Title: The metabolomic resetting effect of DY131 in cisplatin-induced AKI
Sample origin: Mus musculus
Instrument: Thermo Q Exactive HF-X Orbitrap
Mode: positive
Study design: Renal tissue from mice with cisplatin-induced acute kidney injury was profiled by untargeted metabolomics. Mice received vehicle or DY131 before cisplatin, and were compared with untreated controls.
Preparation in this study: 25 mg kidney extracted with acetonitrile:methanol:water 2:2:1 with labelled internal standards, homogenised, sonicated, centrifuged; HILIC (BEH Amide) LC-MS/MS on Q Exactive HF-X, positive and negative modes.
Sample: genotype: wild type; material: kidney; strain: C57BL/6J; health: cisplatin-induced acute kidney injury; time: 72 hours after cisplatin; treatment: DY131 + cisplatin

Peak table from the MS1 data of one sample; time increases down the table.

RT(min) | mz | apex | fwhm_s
0.51 | 874.8 | 3.7e4 | 4
0.51 | 213.2 | 3.5e4 | 4
0.51 | 241.2 | 2.5e4 | 4
0.53 | 576.5 | 2.5e5 | 4
0.53 | 341.3 | 1.6e5 | 6
0.53 | 704.5 | 1.6e5 | 4
0.53 | 422.3 | 1.5e5 | 5
0.53 | 420.3 | 1.3e5 | 6
0.53 | 115.0 | 1.0e5 | 6
0.53 | 131.1 | 7.0e4 | 5
0.53 | 309.2 | 6.3e4 | 4
0.53 | 287.2 | 5.5e4 | 4
0.53 | 625.5 | 4.8e4 | 6
0.53 | 215.2 | 4.3e4 | 5
0.54 | 634.6 | 3.3e5 | 4
0.54 | 444.4 | 2.4e5 | 5
0.54 | 781.5 | 2.3e5 | 6
0.54 | 445.4 | 2.3e5 | 4
0.54 | 383.3 | 2.0e5 | 5
0.54 | 636.6 | 1.4e5 | 4
0.54 | 617.5 | 1.2e5 | 6
0.54 | 165.1 | 9.7e4 | 4
0.54 | 610.6 | 8.9e4 | 4
0.54 | 176.1 | 8.2e4 | 3
0.54 | 285.2 | 8.1e4 | 4
0.54 | 753.5 | 5.8e4 | 6
0.54 | 211.1 | 2.2e4 | 6
0.56 | 644.6 | 3.6e5 | 4
0.56 | 631.6 | 3.6e5 | 3
0.56 | 226.2 | 2.0e5 | 4
0.56 | 616.6 | 1.7e5 | 5
0.56 | 109.1 | 1.3e5 | 5
0.56 | 209.2 | 8.2e4 | 4
0.56 | 600.5 | 7.7e4 | 3
0.57 | 373.1 | 2.7e5 | 5
0.57 | 503.3 | 2.4e5 | 3
0.57 | 133.1 | 2.4e5 | 5
0.57 | 329.2 | 2.2e5 | 4
0.57 | 158.1 | 1.1e5 | 4
0.57 | 149.1 | 1.0e5 | 5
0.57 | 173.1 | 1.0e5 | 3
0.57 | 188.1 | 7.1e4 | 5
0.57 | 845.7 | 5.7e4 | 5
0.57 | 151.1 | 5.4e4 | 5
0.57 | 507.4 | 5.3e4 | 5
0.57 | 177.1 | 3.7e4 | 5
0.59 | 421.4 | 3.8e5 | 4
0.59 | 403.2 | 3.2e5 | 4
0.59 | 156.1 | 2.1e5 | 3
0.59 | 159.1 | 7.1e4 | 6
0.60 | 434.2 | 2.5e5 | 5
0.60 | 115.1 | 2.5e5 | 3
0.60 | 181.1 | 2.2e5 | 3
0.60 | 117.1 | 1.5e5 | 4
0.60 | 207.2 | 1.4e5 | 3
0.60 | 193.2 | 1.2e5 | 4
0.62 | 172.1 | 3.7e5 | 5
0.62 | 237.2 | 2.8e5 | 4
0.62 | 251.2 | 1.4e5 | 7
0.62 | 194.2 | 1.3e5 | 9
0.63 | 627.5 | 2.6e5 | 9
0.63 | 83.0 | 1.4e5 | 7
0.65 | 625.5 | 2.3e5 | 5
0.68 | 104.1 | 3.2e5 | 4
0.71 | 217.2 | 9.4e4 | 6
0.71 | 172.1 | 9.0e4 | 6
0.72 | 867.5 | 2.1e5 | 5
0.74 | 274.3 | 1.8e5 | 5
0.77 | 361.3 | 2.4e5 | 5
0.77 | 171.1 | 1.9e5 | 21
0.78 | 196.1 | 3.3e5 | 4
0.78 | 140.1 | 3.1e5 | 11
0.78 | 189.1 | 2.9e5 | 4
0.78 | 137.1 | 1.9e5 | 12
0.78 | 234.1 | 8.9e4 | 4
0.80 | 95.1 | 3.8e5 | 13
0.80 | 191.1 | 2.4e5 | 5
0.80 | 99.1 | 1.6e5 | 18
0.80 | 698.6 | 1.3e5 | 4
0.80 | 85.1 | 1.1e5 | 15
0.81 | 148.0 | 2.2e5 | 12
0.81 | 167.2 | 1.2e5 | 16
0.81 | 155.1 | 8.2e4 | 12
0.81 | 181.1 | 8.0e4 | 10
0.83 | 207.2 | 8.7e4 | 7
0.84 | 116.1 | 2.6e5 | 5
0.84 | 212.2 | 2.4e5 | 5
0.86 | 233.1 | 3.3e5 | 5
0.86 | 129.1 | 1.0e5 | 5
0.86 | 98.1 | 7.0e4 | 14
0.87 | 158.1 | 2.0e5 | 14
0.87 | 253.1 | 1.9e5 | 4
0.87 | 142.1 | 8.7e4 | 10
0.87 | 626.5 | 7.7e4 | 13
0.87 | 187.1 | 6.5e4 | 11
0.87 | 113.1 | 6.2e4 | 10
0.89 | 88.1 | 1.4e5 | 17
0.90 | 149.1 | 8.6e4 | 9
0.92 | 194.1 | 3.7e5 | 5
0.92 | 100.1 | 2.2e5 | 6
0.92 | 718.6 | 8.1e4 | 7
0.92 | 141.1 | 7.3e4 | 10
0.93 | 295.1 | 1.4e5 | 6
0.93 | 330.3 | 1.4e5 | 4
0.93 | 623.5 | 7.0e4 | 12
0.95 | 81.0 | 2.6e5 | 17
0.96 | 89.1 | 3.5e5 | 6
0.96 | 208.2 | 3.3e5 | 10
0.96 | 219.1 | 1.3e5 | 5
0.96 | 880.5 | 1.2e5 | 4
0.98 | 83.1 | 2.9e5 | 19
0.98 | 143.1 | 2.2e5 | 11
0.99 | 94.1 | 1.2e5 | 11
1.01 | 79.1 | 2.9e5 | 4
1.01 | 282.3 | 2.4e5 | 5
1.01 | 627.5 | 2.3e5 | 15
1.01 | 880.6 | 2.3e5 | 8
1.01 | 77.4 | 1.4e5 | 6
1.02 | 603.5 | 3.7e5 | 4
1.04 | 140.1 | 3.8e5 | 8
1.04 | 169.1 | 2.6e5 | 13
1.04 | 74.1 | 1.8e5 | 23
1.07 | 781.6 | 3.8e5 | 8
1.07 | 83.1 | 3.3e5 | 19
1.07 | 747.6 | 1.9e5 | 4
1.07 | 344.3 | 1.4e5 | 8
1.14 | 86.1 | 3.2e5 | 5
1.14 | 163.1 | 1.1e5 | 6
1.14 | 205.1 | 7.9e4 | 4
1.16 | 245.1 | 1.6e5 | 13
1.16 | 95.1 | 1.3e5 | 5
1.16 | 164.1 | 1.3e5 | 11
1.17 | 879.6 | 1.7e5 | 19
1.17 | 199.1 | 7.6e4 | 5
1.19 | 187.1 | 5.2e4 | 8
1.20 | 88.1 | 2.8e5 | 8
1.20 | 132.1 | 1.2e5 | 11
1.20 | 98.0 | 6.3e4 | 8
1.22 | 171.1 | 1.9e5 | 28
1.22 | 81.0 | 1.4e5 | 10
1.22 | 82.1 | 9.8e4 | 37
1.23 | 143.1 | 9.3e4 | 15
1.25 | 857.6 | 1.2e5 | 11
1.26 | 89.0 | 9.4e4 | 5
1.28 | 779.6 | 2.8e5 | 8
1.28 | 208.2 | 1.8e5 | 11
1.28 | 162.1 | 7.5e4 | 5
1.28 | 98.1 | 6.9e4 | 11
1.30 | 82.0 | 8.0e4 | 5
1.31 | 90.0 | 1.5e5 | 12
1.31 | 191.1 | 1.3e5 | 10
1.33 | 212.2 | 9.6e4 | 21
1.33 | 175.1 | 8.5e4 | 10
1.33 | 84.1 | 7.7e4 | 12
1.33 | 207.2 | 6.8e4 | 24
1.34 | 751.5 | 3.0e5 | 37
1.34 | 432.3 | 1.4e5 | 9
1.36 | 104.1 | 3.6e5 | 10
1.36 | 89.1 | 8.9e4 | 9
1.36 | 626.5 | 6.8e4 | 17
1.37 | 390.3 | 1.2e5 | 10
1.37 | 127.1 | 1.1e5 | 23
1.40 | 83.1 | 3.3e5 | 21
1.40 | 199.0 | 8.4e4 | 4
1.40 | 623.5 | 8.0e4 | 4
1.41 | 81.0 | 1.8e5 | 16
1.43 | 805.6 | 2.8e5 | 6
1.43 | 177.1 | 2.3e5 | 7
1.45 | 74.1 | 2.8e5 | 26
1.45 | 168.1 | 1.5e5 | 16
1.45 | 150.1 | 1.2e5 | 16
1.48 | 206.1 | 1.8e5 | 31
1.48 | 476.3 | 1.0e5 | 8
1.49 | 385.3 | 2.2e5 | 25
1.51 | 144.1 | 3.3e5 | 9
1.51 | 181.0 | 1.3e5 | 8
1.51 | 557.3 | 1.2e5 | 11
1.54 | 753.6 | 1.8e5 | 14
1.54 | 188.0 | 4.4e4 | 5
1.55 | 756.6 | 3.8e5 | 16
1.55 | 90.1 | 1.5e5 | 20
1.55 | 85.1 | 1.4e5 | 33
1.58 | 80.0 | 5.1e4 | 11
1.60 | 779.6 | 1.9e5 | 5
1.63 | 520.3 | 1.2e5 | 8
1.63 | 201.1 | 6.4e4 | 7
1.64 | 99.1 | 2.8e5 | 12
1.64 | 138.1 | 1.4e5 | 12
1.64 | 81.0 | 1.4e5 | 24
1.69 | 208.2 | 2.1e5 | 36
1.69 | 132.1 | 8.6e4 | 29
1.69 | 141.1 | 8.0e4 | 11
1.70 | 256.3 | 3.1e5 | 17
1.70 | 296.1 | 1.9e5 | 10
1.72 | 838.6 | 1.3e5 | 15
1.73 | 139.1 | 8.7e4 | 77
1.73 | 702.5 | 6.5e4 | 10
1.75 | 753.6 | 1.4e5 | 6
1.75 | 224.1 | 1.2e5 | 49
1.76 | 90.0 | 1.5e5 | 17
